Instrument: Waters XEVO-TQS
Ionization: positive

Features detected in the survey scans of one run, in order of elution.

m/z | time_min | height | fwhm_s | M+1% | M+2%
657.682 | 6.30 | 6.9e7 | 10 | - | -
655.762 | 6.30 | 6.3e7 | 10 | - | -
558.258 | 6.30 | 5.4e7 | 10 | - | -
623.432 | 6.30 | 4.0e7 | 8 | - | -
623.368 | 6.30 | 3.9e7 | 10 | - | -
623.560 | 6.30 | 3.7e7 | 10 | - | -
623.304 | 6.30 | 3.7e7 | 10 | - | -
623.496 | 6.30 | 3.5e7 | 12 | - | -
623.112 | 6.30 | 3.3e7 | 12 | - | -
146.681 | 6.41 | 2.3e7 | 10 | - | -
146.937 | 6.41 | 2.2e7 | 12 | - | -
146.873 | 6.41 | 2.1e7 | 12 | - | -
146.745 | 6.41 | 2.0e7 | 10 | - | -
146.809 | 6.41 | 2.0e7 | 10 | - | -
147.130 | 6.41 | 2.0e7 | 10 | - | -
147.065 | 6.41 | 1.8e7 | 12 | - | -
146.617 | 6.41 | 1.8e7 | 10 | - | -
279.169 | 6.41 | 1.6e7 | 33 | - | -
145.016 | 6.44 | 4.8e7 | 12 | - | -
144.952 | 6.44 | 4.7e7 | 12 | - | -
145.080 | 6.44 | 4.3e7 | 12 | - | -
144.824 | 6.44 | 4.1e7 | 12 | - | -
144.504 | 6.44 | 3.0e7 | 12 | - | -
279.361 | 6.44 | 1.9e7 | 22 | - | -
145.336 | 6.44 | 1.7e7 | 10 | - | -
147.194 | 6.44 | 1.6e7 | 10 | - | -
146.553 | 6.44 | 1.6e7 | 10 | - | -
146.489 | 6.44 | 1.5e7 | 10 | - | -
279.425 | 6.44 | 1.5e7 | 18 | - | -
370.923 | 6.51 | 2.2e7 | 12 | - | -
371.051 | 6.51 | 2.2e7 | 10 | - | -
371.179 | 6.51 | 2.1e7 | 12 | - | -
370.987 | 6.51 | 2.1e7 | 8 | - | -
371.115 | 6.51 | 2.0e7 | 12 | - | -
370.795 | 6.51 | 2.0e7 | 12 | - | -
370.859 | 6.51 | 1.9e7 | 12 | - | -
371.243 | 6.51 | 1.8e7 | 8 | - | -
371.371 | 6.51 | 1.7e7 | 10 | - | -
371.307 | 6.51 | 1.6e7 | 10 | - | -
370.667 | 6.51 | 1.5e7 | 8 | - | -
371.499 | 6.51 | 1.2e7 | 10 | - | -
278.785 | 6.58 | 1.7e7 | 29 | - | -
279.489 | 6.58 | 8.7e6 | 16 | - | -
297.034 | 6.61 | 1.1e8 | 6 | - | -
297.098 | 6.61 | 1.0e8 | 6 | - | -
296.841 | 6.61 | 9.6e7 | 6 | - | -
87.956 | 6.61 | 9.3e7 | 8 | - | -
87.892 | 6.61 | 8.8e7 | 6 | - | -
88.085 | 6.61 | 8.5e7 | 6 | - | -
296.713 | 6.61 | 8.5e7 | 6 | - | -
55.935 | 6.61 | 1.8e7 | 12 | - | -
56.063 | 6.61 | 1.4e7 | 10 | - | -
55.871 | 6.61 | 1.3e7 | 10 | - | -
56.191 | 6.61 | 1.2e7 | 10 | - | -
319.188 | 6.64 | 2.7e7 | 10 | - | -
654.545 | 6.68 | 5.7e7 | 37 | - | -
656.466 | 6.68 | 5.7e7 | 55 | - | -
654.481 | 6.68 | 4.2e7 | 22 | - | -
655.378 | 6.68 | 4.1e7 | 20 | - | -
655.954 | 6.68 | 3.5e7 | 22 | - | -
655.442 | 6.68 | 3.3e7 | 20 | - | -
655.826 | 6.68 | 3.2e7 | 22 | - | -
658.771 | 6.68 | 2.4e7 | 18 | - | -
658.835 | 6.68 | 2.4e7 | 18 | - | -
658.003 | 6.68 | 2.3e7 | 18 | - | -
658.899 | 6.68 | 2.2e7 | 18 | - | -
658.579 | 6.68 | 2.2e7 | 18 | - | -
658.707 | 6.68 | 2.2e7 | 18 | - | -
659.155 | 6.68 | 2.1e7 | 18 | - | -
658.195 | 6.68 | 2.0e7 | 18 | - | -
658.451 | 6.68 | 1.8e7 | 14 | - | -
659.219 | 6.68 | 1.8e7 | 16 | - | -
658.259 | 6.68 | 1.7e7 | 16 | - | -
654.802 | 6.71 | 8.9e7 | 27 | - | -
657.234 | 6.71 | 6.2e7 | 39 | - | -
655.250 | 6.71 | 6.2e7 | 33 | - | -
657.298 | 6.71 | 5.6e7 | 20 | - | -
655.314 | 6.71 | 4.8e7 | 20 | - | -
657.362 | 6.71 | 4.3e7 | 22 | - | -
657.426 | 6.71 | 4.0e7 | 22 | - | -
657.490 | 6.71 | 3.5e7 | 20 | - | -
363.304 | 6.71 | 3.5e7 | 22 | - | -
655.634 | 6.71 | 3.2e7 | 20 | - | -
655.506 | 6.71 | 3.2e7 | 20 | - | -
655.698 | 6.71 | 3.1e7 | 18 | - | -
363.368 | 6.71 | 3.1e7 | 20 | - | -
655.570 | 6.71 | 3.0e7 | 20 | - | -
657.554 | 6.71 | 3.0e7 | 22 | - | -
657.747 | 6.71 | 3.0e7 | 20 | - | -
657.682 | 6.71 | 2.8e7 | 20 | - | -
657.618 | 6.71 | 2.7e7 | 22 | - | -
658.963 | 6.71 | 2.5e7 | 18 | - | -
657.811 | 6.71 | 2.5e7 | 18 | - | -
657.939 | 6.71 | 2.5e7 | 18 | - | -
659.091 | 6.71 | 2.4e7 | 20 | - | -
658.067 | 6.71 | 2.2e7 | 18 | - | -
659.027 | 6.71 | 2.2e7 | 18 | - | -
658.131 | 6.71 | 2.1e7 | 18 | - | -
658.643 | 6.71 | 2.1e7 | 18 | - | -
658.323 | 6.71 | 2.0e7 | 14 | - | -
